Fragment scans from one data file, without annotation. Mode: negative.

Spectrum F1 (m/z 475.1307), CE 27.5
58.0494 | 4.6;
59.0125 | 7.7;
70.9887 | 5.0;
71.0125 | 25.7;
78.9576 | 5.2;
79.0401 | 4.6;
87.0074 | 28.5;
89.0232 | 8.8;
96.9679 | 5.7;
115.0026 | 16.8;
133.0132 | 30.1;
133.0497 | 100.0;
191.0555 | 14.1

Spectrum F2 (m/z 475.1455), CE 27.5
59.0125 | 50.4;
71.0125 | 18.8;
87.0075 | 100.0;
88.0027 | 14.4;
89.0232 | 18.9;
95.0126 | 14.2;
101.0231 | 18.2;
113.0233 | 6.7;
119.0339 | 6.1;
123.0441 | 14.8;
155.0340 | 54.8;
177.0183 | 9.6;
191.0553 | 6.6;
475.1451 | 24.1

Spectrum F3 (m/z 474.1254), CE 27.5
59.0125 | 7.6;
61.9870 | 100.0;
148.0520 | 19.4;
163.0755 | 29.5;
191.0556 | 9.9

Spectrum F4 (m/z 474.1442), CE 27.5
59.0125 | 100.0;
69.0333 | 11.6;
71.0125 | 12.9;
89.0232 | 17.3;
94.0286 | 6.7;
101.0231 | 6.2;
113.0235 | 6.0;
119.0339 | 6.2;
122.0237 | 86.3;
179.0553 | 4.3;
182.0275 | 18.4;
252.0701 | 9.6

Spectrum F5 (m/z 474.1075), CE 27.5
59.0125 | 56.2;
71.0125 | 39.9;
89.0232 | 47.0;
101.0233 | 30.1;
113.0232 | 14.1;
119.0340 | 25.5;
122.0238 | 39.4;
180.0116 | 90.9;
198.0552 | 9.9;
216.0662 | 22.5;
232.0434 | 80.7;
312.0533 | 16.6;
412.1071 | 10.1;
474.1080 | 100.0

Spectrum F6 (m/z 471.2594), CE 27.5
59.0124 | 19.2;
71.0125 | 16.2;
89.0231 | 24.8;
101.0230 | 4.1;
113.0234 | 5.7;
119.0340 | 5.4;
165.1275 | 18.0;
179.0552 | 6.3;
247.2067 | 8.5;
273.1864 | 5.9;
291.1964 | 100.0;
292.1998 | 9.0

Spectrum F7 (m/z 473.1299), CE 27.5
59.0125 | 48.2;
68.9968 | 24.2;
69.0332 | 27.2;
71.0125 | 34.4;
89.0231 | 33.1;
93.0333 | 79.8;
101.0232 | 65.1;
121.0284 | 100.0;
121.0647 | 33.6;
153.0548 | 32.0;
165.0186 | 18.1;
165.0551 | 18.3;
197.0449 | 65.5;
473.1284 | 85.5

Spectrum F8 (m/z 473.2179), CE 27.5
59.0125 | 100.0

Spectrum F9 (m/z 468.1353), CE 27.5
59.0125 | 8.9;
61.9870 | 100.0;
67.0177 | 5.3;
71.0125 | 5.4;
85.0281 | 6.2;
87.0073 | 5.5;
93.0333 | 25.9;
94.0367 | 9.0;
173.0447 | 9.8;
174.0486 | 5.3;
191.0554 | 70.9;
192.0588 | 32.8;
258.0856 | 8.9;
450.1483 | 19.6

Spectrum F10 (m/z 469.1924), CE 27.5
59.0125 | 62.8;
71.0125 | 47.5;
73.0281 | 7.5;
85.0282 | 5.8;
89.0231 | 76.3;
101.0232 | 44.6;
113.0231 | 6.9;
119.0340 | 12.3;
131.0340 | 35.1;
135.0446 | 7.1;
149.0446 | 100.0;
179.0344 | 8.9;
191.0550 | 18.6;
409.1721 | 14.2

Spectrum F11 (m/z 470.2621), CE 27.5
73.0394 | 4.0;
74.0234 | 24.2;
87.0551 | 8.2;
126.0663 | 6.2;
129.0659 | 10.0;
129.1023 | 4.0;
143.1180 | 16.2;
144.0769 | 21.9;
168.0769 | 12.5;
186.0877 | 27.4;
191.0554 | 7.6;
256.2029 | 17.2;
313.2243 | 5.6;
470.2616 | 100.0

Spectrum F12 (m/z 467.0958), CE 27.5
78.9577 | 100.0;
96.9684 | 21.6;
155.0341 | 6.6;
191.0554 | 28.6;
241.0114 | 9.8;
275.0925 | 6.4;
311.0536 | 13.1;
467.0957 | 27.6

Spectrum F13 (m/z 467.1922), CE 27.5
59.0125 | 77.8;
68.9969 | 57.1;
69.0333 | 15.6;
71.0125 | 66.9;
85.0282 | 12.2;
89.0232 | 78.3;
93.0333 | 20.8;
101.0232 | 100.0;
113.0233 | 24.0;
119.0339 | 28.3;
123.0804 | 62.9;
181.0498 | 15.8;
235.0970 | 20.3;
305.1390 | 12.5

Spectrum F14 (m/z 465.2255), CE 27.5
78.9577 | 51.3;
96.9684 | 6.1;
152.9948 | 100.0;
171.0055 | 4.7;
465.2253 | 16.2

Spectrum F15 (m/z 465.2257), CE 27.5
78.9577 | 53.4;
96.9684 | 6.7;
152.9949 | 100.0;
171.0055 | 5.1;
465.2252 | 14.5

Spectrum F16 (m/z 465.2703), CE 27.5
55.0176 | 3.2;
59.0125 | 78.0;
71.0125 | 16.4;
73.0282 | 7.5;
83.0127 | 3.9;
85.0281 | 9.4;
101.0232 | 14.9;
113.0235 | 6.1;
405.2506 | 3.3;
447.2600 | 3.8;
465.2703 | 100.0

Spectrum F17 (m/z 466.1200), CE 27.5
61.9870 | 100.0;
93.0333 | 5.5;
191.0554 | 23.3

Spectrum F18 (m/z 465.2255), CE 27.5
78.9577 | 58.8;
96.9684 | 8.2;
152.9949 | 100.0;
171.0054 | 5.4

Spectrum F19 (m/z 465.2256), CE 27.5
78.9578 | 72.2;
96.9684 | 10.9;
152.9949 | 100.0;
171.0056 | 5.2

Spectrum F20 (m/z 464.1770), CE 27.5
59.0125 | 22.8;
61.9870 | 100.0;
71.0124 | 4.1;
78.9578 | 25.4;
85.0282 | 4.7;
93.0335 | 4.8;
152.9949 | 17.6;
191.0554 | 16.1

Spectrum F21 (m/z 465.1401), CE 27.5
59.0125 | 9.5;
71.0126 | 12.3;
85.0283 | 14.5;
87.0075 | 5.5;
93.0334 | 9.6;
101.0233 | 9.1;
173.0450 | 5.3;
175.0758 | 10.5;
191.0555 | 100.0;
229.0869 | 8.5;
273.0769 | 18.0;
291.0876 | 6.3;
333.1917 | 11.8;
465.1401 | 8.6

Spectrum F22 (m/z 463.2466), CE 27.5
78.9578 | 7.9;
110.9841 | 5.1;
185.0211 | 6.1;
195.1383 | 17.2;
277.2172 | 14.6;
295.2278 | 100.0;
296.2316 | 8.1;
463.2462 | 17.4

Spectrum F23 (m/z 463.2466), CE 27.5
78.9578 | 7.0;
110.9842 | 5.7;
185.0210 | 5.7;
195.1383 | 18.0;
277.2171 | 15.2;
295.2277 | 100.0;
296.2313 | 8.7;
463.2465 | 17.3

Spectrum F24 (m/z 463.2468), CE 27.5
78.9578 | 7.4;
110.9842 | 5.8;
185.0215 | 4.8;
195.1384 | 16.2;
277.2172 | 14.3;
295.2277 | 100.0;
296.2309 | 8.7;
463.2466 | 17.6

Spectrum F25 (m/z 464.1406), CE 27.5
59.0125 | 13.5;
61.9870 | 100.0;
71.0125 | 5.6;
89.0231 | 5.9;
191.0554 | 9.2

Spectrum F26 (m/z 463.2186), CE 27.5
59.0125 | 82.5;
71.0125 | 65.3;
73.0282 | 18.1;
75.0075 | 22.1;
89.0231 | 100.0;
99.0076 | 24.1;
101.0232 | 44.6;
113.0233 | 16.0;
131.0340 | 25.2;
149.0446 | 64.8;
191.0554 | 21.5;
271.0253 | 12.5;
300.0274 | 15.1;
463.2186 | 32.3

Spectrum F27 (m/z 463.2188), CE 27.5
59.0125 | 33.8;
71.0125 | 44.8;
73.0282 | 16.3;
85.0282 | 16.5;
89.0232 | 28.9;
99.0076 | 12.6;
101.0232 | 25.1;
113.0234 | 15.9;
161.0446 | 14.0;
209.1176 | 100.0;
227.1282 | 16.4;
253.0925 | 12.3;
331.1760 | 12.4;
463.2159 | 41.2

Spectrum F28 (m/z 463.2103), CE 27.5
78.9577 | 55.8;
96.9684 | 7.3;
152.9949 | 100.0;
171.0055 | 5.8;
463.2091 | 6.7

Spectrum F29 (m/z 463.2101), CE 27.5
78.9578 | 62.6;
96.9684 | 6.2;
152.9949 | 100.0;
171.0054 | 4.9;
191.0559 | 4.4;
255.0297 | 7.1;
256.0372 | 7.5;
283.0248 | 10.0;
284.0327 | 16.3;
285.0403 | 16.3;
463.2094 | 12.6

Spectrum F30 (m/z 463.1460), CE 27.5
59.0125 | 17.5;
71.0126 | 5.6;
75.0074 | 100.0;
89.0230 | 6.1;
101.0232 | 8.0;
191.0552 | 4.0;
196.0371 | 4.1;
209.1176 | 20.6;
211.0605 | 5.5;
212.0684 | 4.4;
227.0922 | 4.0

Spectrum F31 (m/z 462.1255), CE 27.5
59.0125 | 100.0;
69.0332 | 27.0;
71.0125 | 81.1;
88.9868 | 34.8;
89.0232 | 55.8;
95.0490 | 29.6;
97.0282 | 28.9;
101.0232 | 85.6;
109.0284 | 37.4;
123.0441 | 49.5;
135.0441 | 26.0;
238.0718 | 31.7;
241.0707 | 32.7;
282.0982 | 28.0

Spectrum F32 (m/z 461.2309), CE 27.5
78.9577 | 6.2;
110.9842 | 4.1;
113.0961 | 16.6;
185.0210 | 5.8;
293.2120 | 100.0;
294.2154 | 9.4;
461.2310 | 12.7

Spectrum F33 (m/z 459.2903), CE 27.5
107.0491 | 27.0;
163.1119 | 100.0;
164.1154 | 4.9;
283.1699 | 24.8;
295.1706 | 14.7;
459.2904 | 93.2

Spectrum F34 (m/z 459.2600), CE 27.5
59.0125 | 100.0;
71.0125 | 8.4;
101.0232 | 6.4;
113.0232 | 4.0;
399.2382 | 4.1;
417.2492 | 6.0

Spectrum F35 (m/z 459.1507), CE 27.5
59.0125 | 8.5;
67.0176 | 5.1;
68.9968 | 7.1;
69.0333 | 31.9;
71.0125 | 7.0;
89.0232 | 4.2;
99.0439 | 4.0;
101.0232 | 17.5;
123.0441 | 19.4;
151.0391 | 33.5;
183.0655 | 35.5;
221.0818 | 5.4;
227.0556 | 30.2;
459.1507 | 100.0

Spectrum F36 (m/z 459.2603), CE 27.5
59.0125 | 100.0;
71.0126 | 13.3;
73.0282 | 5.1;
85.0283 | 5.8;
89.0232 | 4.7;
101.0233 | 9.1;
113.0234 | 5.8;
399.2386 | 11.4;
417.2494 | 10.7

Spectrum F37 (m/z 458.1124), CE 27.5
59.0125 | 89.4;
71.0125 | 55.9;
89.0231 | 56.9;
101.0232 | 41.6;
112.0390 | 22.2;
113.0232 | 19.0;
119.0341 | 23.5;
122.0236 | 100.0;
165.0369 | 39.1;
182.0272 | 28.0;
191.0551 | 18.4;
200.0712 | 27.7;
234.0587 | 80.3;
458.1107 | 52.2

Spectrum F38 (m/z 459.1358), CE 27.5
73.0282 | 48.8;
99.0074 | 7.5;
117.0183 | 100.0

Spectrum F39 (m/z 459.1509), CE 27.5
59.0125 | 16.8;
67.0176 | 8.7;
68.9968 | 13.4;
69.0332 | 50.9;
71.0125 | 13.1;
89.0231 | 6.0;
99.0441 | 6.4;
101.0232 | 25.3;
107.0490 | 5.3;
123.0440 | 27.2;
151.0391 | 45.2;
183.0655 | 39.4;
227.0558 | 30.8;
459.1506 | 100.0

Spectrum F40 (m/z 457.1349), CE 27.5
59.0125 | 21.6;
67.0176 | 13.6;
68.9969 | 19.0;
69.0333 | 28.9;
71.0125 | 12.7;
93.0334 | 18.4;
101.0232 | 33.8;
113.0233 | 17.9;
121.0285 | 17.4;
127.0390 | 58.8;
153.0547 | 42.5;
181.0497 | 25.8;
225.0399 | 43.2;
457.1351 | 100.0

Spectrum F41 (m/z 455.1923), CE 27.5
87.0075 | 4.1;
111.0076 | 100.0;
154.9977 | 4.2;
173.0083 | 19.0

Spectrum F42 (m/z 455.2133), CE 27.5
59.0125 | 34.9;
71.0125 | 30.4;
73.0282 | 15.0;
83.0126 | 6.7;
85.0282 | 17.5;
89.0232 | 5.6;
99.0076 | 5.5;
101.0232 | 39.3;
113.0234 | 14.2;
161.0447 | 10.9;
191.0555 | 8.1;
263.1497 | 100.0;
395.1920 | 61.8;
396.1964 | 6.2

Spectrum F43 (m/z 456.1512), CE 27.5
59.0125 | 10.9;
61.9870 | 100.0;
69.0332 | 7.9;
89.0232 | 8.3;
95.0126 | 9.9;
96.9588 | 11.0;
101.0233 | 8.2;
122.0235 | 18.9;
180.0659 | 13.1;
191.0554 | 16.7;
224.0561 | 18.0;
266.1029 | 8.0;
276.0868 | 8.4;
456.1522 | 13.8

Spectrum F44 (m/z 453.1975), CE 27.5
59.0125 | 86.6;
71.0125 | 63.0;
73.0283 | 14.1;
85.0284 | 15.5;
89.0232 | 100.0;
99.0074 | 18.4;
101.0233 | 42.4;
113.0234 | 16.9;
119.0337 | 26.4;
131.0339 | 12.3;
149.0447 | 48.6;
179.0554 | 12.2;
191.0550 | 14.0;
393.1768 | 71.5

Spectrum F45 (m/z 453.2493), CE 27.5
83.0489 | 5.1;
125.0962 | 4.2;
163.1118 | 5.5;
165.1277 | 4.2;
181.1225 | 4.4;
207.1019 | 10.3;
209.1176 | 100.0;
210.1212 | 5.8;
225.1127 | 18.1;
227.1284 | 41.6;
265.1448 | 4.3;
291.1967 | 8.6;
435.2387 | 8.3

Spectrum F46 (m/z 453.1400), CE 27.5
83.0489 | 15.4;
101.0596 | 6.2;
109.0648 | 6.2;
119.0492 | 100.0;
125.0599 | 15.4;
141.0548 | 6.9;
145.0498 | 24.1;
163.0392 | 53.1;
169.0498 | 19.4;
207.1021 | 8.7;
225.1130 | 7.4;
229.0711 | 8.4;
289.0932 | 11.7;
453.1416 | 28.3

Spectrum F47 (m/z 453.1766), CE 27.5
59.0125 | 100.0;
69.0332 | 21.3;
71.0125 | 66.4;
85.0282 | 14.8;
89.0232 | 82.2;
97.0646 | 26.7;
101.0232 | 33.6;
113.0234 | 23.8;
119.0339 | 35.1;
123.0440 | 12.7;
123.0805 | 59.3;
191.0553 | 20.3;
229.1230 | 45.6;
273.1132 | 22.2

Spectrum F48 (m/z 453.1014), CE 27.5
78.9577 | 98.7;
110.9841 | 100.0

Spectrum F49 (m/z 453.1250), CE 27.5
59.0124 | 24.0;
68.9969 | 44.9;
71.0126 | 15.3;
73.0282 | 17.8;
89.0231 | 11.8;
95.0487 | 8.5;
101.0232 | 100.0;
107.0491 | 15.3;
135.0441 | 34.3;
151.0391 | 16.3;
153.0186 | 12.2;
165.0549 | 11.8;
211.0605 | 23.6;
453.1229 | 15.6

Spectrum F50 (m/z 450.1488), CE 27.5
59.0125 | 15.4;
67.0176 | 19.2;
71.0125 | 14.3;
87.0075 | 24.5;
93.0333 | 100.0;
94.0367 | 35.7;
111.0440 | 14.4;
173.0447 | 64.8;
174.0482 | 30.7;
191.0554 | 87.0;
192.0588 | 33.5;
275.0930 | 11.9;
276.0957 | 22.0;
450.1495 | 56.5

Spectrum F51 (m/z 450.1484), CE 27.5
59.0125 | 9.0;
61.9870 | 20.4;
85.0282 | 8.6;
93.0333 | 21.0;
173.0446 | 9.3;
187.0755 | 11.7;
188.0792 | 11.5;
191.0554 | 100.0;
192.0588 | 44.4;
232.1056 | 8.3;
258.0853 | 11.1;
275.0929 | 7.9;
276.0957 | 14.5;
450.1479 | 8.7

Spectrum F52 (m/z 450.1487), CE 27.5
93.0333 | 45.2;
94.0368 | 16.2;
134.0366 | 20.2;
135.0443 | 100.0;
136.0474 | 49.4;
151.0392 | 19.2;
173.0448 | 17.8;
179.0343 | 20.4;
180.0386 | 15.1;
191.0554 | 28.3;
192.0587 | 12.5;
308.0889 | 20.9;
309.0935 | 31.3;
353.0832 | 18.6

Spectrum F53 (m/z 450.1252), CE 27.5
59.0125 | 57.3;
60.0158 | 6.8;
61.9870 | 100.0;
68.9967 | 4.7;
101.0232 | 20.0;
102.0266 | 6.7;
127.0389 | 13.1;
128.0427 | 4.1;
227.0930 | 11.4;
228.0964 | 14.5

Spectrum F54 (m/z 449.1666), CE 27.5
59.0125 | 100.0;
68.9968 | 8.3;
69.0332 | 17.1;
71.0125 | 12.2;
89.0232 | 20.2;
93.0336 | 17.7;
101.0232 | 25.6;
119.0338 | 6.1;
157.0495 | 10.2;
187.0752 | 9.0;
191.0554 | 73.3;
227.0918 | 10.8;
257.0809 | 8.0;
275.0922 | 8.4

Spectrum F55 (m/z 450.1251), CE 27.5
59.0125 | 16.3;
61.9870 | 100.0;
93.0334 | 9.6;
191.0553 | 24.4;
192.0589 | 11.3

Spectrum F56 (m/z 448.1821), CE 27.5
59.0125 | 12.8;
61.9870 | 100.0;
101.0232 | 4.8

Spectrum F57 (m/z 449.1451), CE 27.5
67.0175 | 6.5;
87.0075 | 6.8;
93.0333 | 35.2;
124.0155 | 7.5;
134.0364 | 18.4;
135.0441 | 100.0;
151.0391 | 13.1;
173.0447 | 12.6;
179.0342 | 23.9;
191.0554 | 21.3;
307.0830 | 5.8;
308.0898 | 22.8;
352.0797 | 16.0;
449.1451 | 9.5

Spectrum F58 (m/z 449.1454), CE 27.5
67.0176 | 6.4;
87.0076 | 10.1;
93.0334 | 38.7;
124.0156 | 8.9;
134.0364 | 21.9;
135.0442 | 100.0;
151.0392 | 15.3;
173.0448 | 14.1;
179.0343 | 21.8;
191.0555 | 25.1;
307.0824 | 6.5;
308.0903 | 28.5;
352.0801 | 18.1;
449.1459 | 6.1

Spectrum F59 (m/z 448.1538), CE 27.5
59.0125 | 100.0;
60.0158 | 11.6;
68.9969 | 5.5;
71.0125 | 15.6;
89.0232 | 19.0;
95.0126 | 7.2;
101.0232 | 15.4;
113.0233 | 4.6;
119.0340 | 6.0;
123.0441 | 4.6;
124.0473 | 4.9;
155.0341 | 11.0;
156.0376 | 7.1;
191.0551 | 9.0

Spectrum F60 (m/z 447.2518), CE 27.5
59.0125 | 6.3;
78.9578 | 4.7;
279.2328 | 100.0;
280.2361 | 9.4;
447.2516 | 5.4

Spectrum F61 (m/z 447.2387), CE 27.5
59.0125 | 70.6;
78.9578 | 27.1;
89.0232 | 19.7;
101.0233 | 16.3;
117.0336 | 14.6;
119.0492 | 46.5;
145.0286 | 100.0;
152.9949 | 49.6;
155.0341 | 12.8;
163.0392 | 38.4;
284.0327 | 34.3;
285.0404 | 63.5;
301.2020 | 21.0;
447.2393 | 56.1

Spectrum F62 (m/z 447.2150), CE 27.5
59.0124 | 7.1;
78.9577 | 56.5;
96.9684 | 7.0;
152.9948 | 100.0;
171.0055 | 5.1;
447.2148 | 12.2

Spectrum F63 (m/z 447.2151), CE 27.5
59.0125 | 10.0;
78.9578 | 50.2;
96.9684 | 5.9;
152.9949 | 100.0;
171.0057 | 4.4;
284.0327 | 6.2;
285.0403 | 10.4;
447.2151 | 10.2

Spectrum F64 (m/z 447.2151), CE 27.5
59.0125 | 11.2;
78.9578 | 55.8;
96.9684 | 6.2;
152.9949 | 100.0;
171.0056 | 4.7;
284.0326 | 5.9;
285.0404 | 10.2;
447.2152 | 8.7

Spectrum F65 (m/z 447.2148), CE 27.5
59.0125 | 9.0;
78.9577 | 53.2;
96.9684 | 6.4;
152.9949 | 100.0;
171.0056 | 4.7;
285.0400 | 4.2;
447.2147 | 8.2

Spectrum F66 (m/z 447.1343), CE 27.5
59.0125 | 5.8;
78.9577 | 40.8;
96.9684 | 2.6;
149.0000 | 20.1;
158.9250 | 1.8;
179.0105 | 3.1;
285.0403 | 3.4;
431.1025 | 2.5;
447.1344 | 100.0

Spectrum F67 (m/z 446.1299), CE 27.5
59.0125 | 77.9;
69.0332 | 19.4;
71.0126 | 52.2;
72.9919 | 22.8;
85.0281 | 22.3;
89.0231 | 50.8;
97.0282 | 21.2;
101.0232 | 26.9;
113.0237 | 20.5;
119.0339 | 18.5;
123.0439 | 24.7;
177.0549 | 49.7;
204.0660 | 35.0;
446.1306 | 100.0

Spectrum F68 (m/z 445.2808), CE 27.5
59.0125 | 100.0;
78.9577 | 12.2;
152.9949 | 20.8;
311.2229 | 11.7

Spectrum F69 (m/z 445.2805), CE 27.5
59.0125 | 100.0;
152.9949 | 6.5;
255.0303 | 4.8;
311.2227 | 14.5

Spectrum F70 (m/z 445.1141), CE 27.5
59.0126 | 8.5;
108.0205 | 100.0;
109.0286 | 25.9;
152.0106 | 76.4;
153.0184 | 27.9;
239.0710 | 8.5;
255.0296 | 15.1;
283.0245 | 9.5;
445.1138 | 84.0

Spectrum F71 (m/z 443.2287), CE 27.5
59.0126 | 4.5;
71.0125 | 26.5;
72.9919 | 8.2;
85.0282 | 7.1;
115.0026 | 8.3;
161.0236 | 5.3;
171.1018 | 18.9;
191.0555 | 6.1;
211.1336 | 10.3;
229.1443 | 7.8;
327.2177 | 100.0;
328.2208 | 10.9;
443.2293 | 5.9

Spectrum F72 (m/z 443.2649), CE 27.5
59.0125 | 100.0;
96.9588 | 10.7;
191.0552 | 5.3;
197.1173 | 4.2;
309.2072 | 7.8

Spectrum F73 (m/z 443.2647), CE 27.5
59.0125 | 100.0;
152.9950 | 4.7

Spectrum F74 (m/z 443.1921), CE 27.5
58.0046 | 2.1;
59.0125 | 29.2;
69.0333 | 2.1;
71.0125 | 24.3;
72.9915 | 1.8;
73.0281 | 3.6;
83.0124 | 4.0;
85.0282 | 6.8;
89.0231 | 17.1;
95.0126 | 2.4;
101.0232 | 19.4;
113.0234 | 9.8;
119.0339 | 7.1;
443.1917 | 100.0

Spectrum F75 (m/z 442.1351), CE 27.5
59.0125 | 60.7;
68.0129 | 80.7;
68.9968 | 26.9;
71.0125 | 53.2;
87.0075 | 25.7;
89.0232 | 41.5;
95.0490 | 100.0;
98.0236 | 37.5;
101.0233 | 76.3;
121.0284 | 61.1;
127.0390 | 73.8;
139.0026 | 49.5;
160.0396 | 45.7;
262.0717 | 24.9

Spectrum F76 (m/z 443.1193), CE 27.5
59.0125 | 100.0;
69.0332 | 71.6;
71.0125 | 45.4;
85.0281 | 9.9;
87.0074 | 13.0;
89.0231 | 35.6;
95.0490 | 62.3;
101.0232 | 20.8;
113.0232 | 18.6;
119.0339 | 11.4;
121.0647 | 14.6;
139.0390 | 29.4;
147.0807 | 12.8;
443.1192 | 68.0

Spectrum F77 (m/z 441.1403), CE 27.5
89.0232 | 12.1;
119.0492 | 98.9;
120.0525 | 4.0;
133.0497 | 8.7;
163.0392 | 100.0;
164.0427 | 4.5;
325.0925 | 4.8

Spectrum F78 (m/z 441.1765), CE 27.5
59.0125 | 100.0;
71.0125 | 67.2;
85.0282 | 17.4;
89.0232 | 58.5;
101.0232 | 43.3;
113.0233 | 23.4;
119.0338 | 29.6;
133.0649 | 13.4;
139.0754 | 15.7;
161.0448 | 9.5;
191.0553 | 12.4;
330.1319 | 29.3;
331.1397 | 16.6;
441.1765 | 91.2

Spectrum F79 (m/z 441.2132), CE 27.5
59.0126 | 10.5;
71.0126 | 61.3;
72.9919 | 17.7;
115.0027 | 24.3;
127.0755 | 8.5;
133.0134 | 15.0;
153.0912 | 12.6;
171.1020 | 15.7;
185.1175 | 12.0;
197.1179 | 14.4;
209.1179 | 53.5;
289.1808 | 9.4;
307.1916 | 100.0;
325.2021 | 87.2

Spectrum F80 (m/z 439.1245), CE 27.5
119.0492 | 85.2;
163.0392 | 100.0;
164.0426 | 5.2;
173.0447 | 4.1;
191.0555 | 14.0;
325.0925 | 6.9

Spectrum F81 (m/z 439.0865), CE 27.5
78.9577 | 46.4;
96.9592 | 16.0;
96.9684 | 100.0

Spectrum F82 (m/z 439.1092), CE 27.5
59.0125 | 89.1;
69.0333 | 35.7;
71.0126 | 48.4;
73.0281 | 42.6;
97.0649 | 73.4;
101.0232 | 84.3;
107.0491 | 49.9;
109.0283 | 40.8;
123.0441 | 36.4;
135.0440 | 96.8;
139.0026 | 100.0;
165.0549 | 37.9;
195.0655 | 49.0;
197.0449 | 45.6

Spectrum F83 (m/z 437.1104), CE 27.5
59.0124 | 2.5;
75.0075 | 6.5;
93.0334 | 3.0;
99.0076 | 2.5;
103.0025 | 4.6;
111.0076 | 10.6;
112.9869 | 10.2;
142.9976 | 5.5;
173.0088 | 3.2;
199.0413 | 2.7;
217.0519 | 18.5;
289.0370 | 6.5;
345.0638 | 4.0;
437.1121 | 100.0

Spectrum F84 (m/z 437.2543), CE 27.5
59.0126 | 19.2;
125.0961 | 28.2;
171.1018 | 100.0;
187.1482 | 18.0;
203.1431 | 23.4;
207.1017 | 17.0;
209.1173 | 18.2;
211.1328 | 17.0;
229.1441 | 18.9;
231.1387 | 51.2;
237.1489 | 14.7;
247.1326 | 17.5;
401.2336 | 40.4;
419.2421 | 17.5

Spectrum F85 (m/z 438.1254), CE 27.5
59.0124 | 5.8;
61.9870 | 100.0;
101.0232 | 4.1;
135.0441 | 4.5;
149.0231 | 9.6;
150.0313 | 17.9;
165.0184 | 13.6;
165.0546 | 19.8;
180.0423 | 10.2;
195.0656 | 37.6;
243.0875 | 4.4;
391.1414 | 6.6

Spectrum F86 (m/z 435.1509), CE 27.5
59.0125 | 100.0;
68.9969 | 5.0;
69.0333 | 10.1;
71.0126 | 12.8;
89.0232 | 18.7;
101.0232 | 27.0;
111.0079 | 4.1;
113.0233 | 4.4;
119.0340 | 7.5;
179.0559 | 4.1;
191.0555 | 13.9;
213.0764 | 9.9

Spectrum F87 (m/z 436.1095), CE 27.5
61.9870 | 100.0

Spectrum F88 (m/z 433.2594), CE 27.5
59.0125 | 5.8;
78.9578 | 4.6;
117.0335 | 14.5;
119.0491 | 24.6;
145.0285 | 100.0;
146.0320 | 4.1;
152.9948 | 8.7;
163.0392 | 19.3;
287.2227 | 6.4;
433.2591 | 37.3

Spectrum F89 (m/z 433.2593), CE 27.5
59.0125 | 4.4;
117.0335 | 16.3;
119.0491 | 24.2;
145.0285 | 100.0;
146.0318 | 4.1;
152.9949 | 6.8;
163.0391 | 17.9;
287.2227 | 8.1;
433.2591 | 39.4

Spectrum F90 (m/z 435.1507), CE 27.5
59.0125 | 49.5;
150.0312 | 18.8;
165.0548 | 100.0;
166.0580 | 4.4;
213.0762 | 16.4

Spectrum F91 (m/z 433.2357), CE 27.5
78.9577 | 54.9;
96.9684 | 7.2;
152.9948 | 100.0;
433.2354 | 5.4

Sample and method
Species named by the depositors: Lonicera japonica
Acquired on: Q Exactive
Title: Reference metabolome of Lonicera japonica, several tissues, redundant spectra removed
